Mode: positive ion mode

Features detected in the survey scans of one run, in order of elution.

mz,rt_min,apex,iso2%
127.969,18.03,1.1e1,-
145.933,18.04,1.7e1,-
206.433,18.04,9.8e0,-
361.800,18.05,1.6e1,-
127.460,18.05,1.3e1,-
482.718,18.05,9.1e0,-
304.901,18.05,3.3e1,-
183.995,18.05,2.2e1,-
288.898,18.05,1.8e1,-
102.095,18.05,1.7e1,-
100.017,18.05,1.1e1,-
185.993,18.06,5.1e1,-
111.522,18.06,9.1e0,-
276.906,18.07,2.7e1,-
137.987,18.07,1.9e1,-
141.005,18.07,8.1e0,-
259.898,18.08,4.6e1,-
169.985,18.08,3.0e1,-
301.897,18.08,9.1e0,-
171.996,18.09,2.4e1,-
146.983,18.09,1.2e1,-
117.967,18.09,1.2e1,-
185.990,18.10,4.2e1,-
303.899,18.10,4.4e1,-
115.970,18.10,3.3e1,-
480.727,18.10,2.6e1,-
509.730,18.10,2.5e1,-
213.892,18.10,1.7e1,-
129.961,18.10,1.3e1,-
186.437,18.10,9.1e0,-
156.966,18.11,1.5e1,-
218.872,18.11,1.0e1,-
117.939,18.12,1.5e1,-
406.806,18.13,1.8e1,-
409.796,18.14,1.2e1,-
238.374,18.14,1.1e1,-
263.872,18.15,4.2e1,-
115.975,18.15,4.0e1,-
453.795,18.15,3.2e1,-
136.464,18.15,8.1e0,-
100.512,18.16,1.9e1,-
112.022,18.16,1.6e1,-
109.028,18.16,1.3e1,-
363.797,18.16,5.7e1,-
141.000,18.16,1.5e1,-
165.455,18.16,1.1e1,-
244.879,18.17,2.5e1,-
241.895,18.18,2.0e1,-
509.736,18.18,1.8e1,-
285.903,18.18,1.7e1,-
408.796,18.19,5.3e1,-
100.515,18.20,1.7e1,-
270.902,18.20,1.0e1,-
364.806,18.21,8.6e0,-
414.758,18.22,1.3e1,-
131.941,18.22,1.2e1,-
114.971,18.23,4.4e1,-
276.904,18.23,2.5e1,-
102.096,18.23,1.0e1,-
143.969,18.24,4.3e1,-
453.784,18.25,1.8e1,-
118.948,18.28,1.6e1,-
156.021,18.28,1.3e1,-
112.018,18.28,9.1e0,-
160.995,18.30,1.1e1,-
100.937,18.31,1.1e1,-
135.947,18.32,9.1e0,-
112.966,18.32,1.6e1,-
259.891,18.34,1.7e1,-
277.916,18.34,9.6e0,-
235.876,18.34,9.1e0,-
408.800,18.35,2.8e1,-
111.971,18.36,2.5e1,-
117.938,18.36,1.7e1,-
159.974,18.38,3.8e1,-
156.020,18.38,1.3e1,-
304.908,18.38,1.1e1,-
263.877,18.39,2.4e1,-
135.949,18.41,1.5e1,-
139.966,18.43,4.7e1,-
128.959,18.43,3.9e1,-
258.895,18.43,5.7e1,-
143.969,18.44,4.4e1,-
160.995,18.44,1.3e1,-
102.095,18.45,2.0e1,-
135.953,18.48,2.3e1,-
155.008,18.49,3.5e1,-
363.808,18.49,1.6e1,-
143.966,18.49,4.2e1,-
186.962,18.49,3.1e1,-
259.892,18.49,2.5e1,-
193.927,18.49,1.7e1,-
111.979,18.50,2.2e1,-
276.911,18.51,1.1e1,-
145.936,18.52,2.4e1,-
118.948,18.53,4.6e1,-
117.939,18.54,2.6e1,-
142.970,18.54,4.5e1,-
149.958,18.54,1.2e1,-
160.993,18.55,1.3e1,-
277.925,18.55,1.0e1,-
100.935,18.56,2.0e1,-
115.975,18.56,1.5e1,-
111.976,18.60,1.0e1,-
117.941,18.62,2.7e1,-
145.969,18.65,1.6e1,-
112.969,18.65,1.0e1,-
146.945,18.66,1.5e1,-
130.971,18.67,3.3e1,-
145.939,18.67,2.5e1,-
128.959,18.68,3.5e1,-
159.969,18.68,1.6e1,-
100.935,18.70,1.7e1,-
146.946,18.71,2.2e1,-
408.796,18.72,1.7e1,-
184.986,18.72,9.2e0,-
246.872,18.74,2.1e1,-
155.006,18.76,2.5e1,-
185.988,18.77,1.8e1,-
363.800,18.77,1.0e1,-
115.970,18.81,9.9e0,-
118.949,18.83,5.1e1,-
258.890,18.83,2.6e1,-
186.964,18.86,1.9e1,-
146.940,18.89,1.6e1,-
102.093,18.91,1.8e1,-
118.946,18.92,4.1e1,-
135.951,18.92,3.3e1,-
235.880,18.92,8.2e0,-
143.965,18.95,3.4e1,-
117.942,18.95,3.3e1,-
186.969,18.96,1.9e1,-
114.974,18.96,1.0e1,-
100.940,18.97,1.3e1,-
142.966,18.98,2.4e1,-
139.972,18.98,2.4e1,-
102.097,18.99,1.9e1,-
262.873,19.00,1.0e1,-
163.950,19.01,1.2e1,-
258.893,19.02,1.6e1,-
201.013,19.02,1.3e1,-
145.935,19.03,3.4e1,-
158.970,19.04,3.9e1,-
160.998,19.04,1.9e1,-
144.964,19.05,8.1e0,-
185.990,19.08,1.8e1,-
408.789,19.09,9.1e0,-
142.967,19.09,1.8e1,-
114.975,19.09,1.0e1,-
128.957,19.10,2.5e1,-
130.973,19.14,2.2e1,-
155.007,19.17,2.1e1,-
107.957,19.18,1.3e1,-
241.887,19.18,9.1e0,-
146.947,19.19,1.6e1,-
107.953,19.19,1.6e1,-
263.877,19.20,9.1e0,-
258.898,19.23,1.6e1,-
142.964,19.24,1.6e1,-
163.942,19.24,1.5e1,-
100.933,19.24,9.1e0,-
142.971,19.25,2.5e1,-
113.967,19.27,4.9e1,-
145.961,19.27,2.1e1,-
186.964,19.27,1.8e1,-
139.971,19.30,1.7e1,-
201.016,19.30,9.0e0,-
135.954,19.31,3.0e1,-
144.964,19.31,1.0e1,-
130.975,19.31,2.5e1,-
201.012,19.31,1.1e1,-
117.939,19.32,2.9e1,-
146.947,19.32,1.2e1,-
128.953,19.33,1.9e1,-
100.934,19.33,1.0e1,-
102.096,19.34,1.4e1,-
160.991,19.34,1.2e1,-
185.990,19.36,1.5e1,-
144.962,19.37,8.1e0,-
159.972,19.38,1.1e1,-
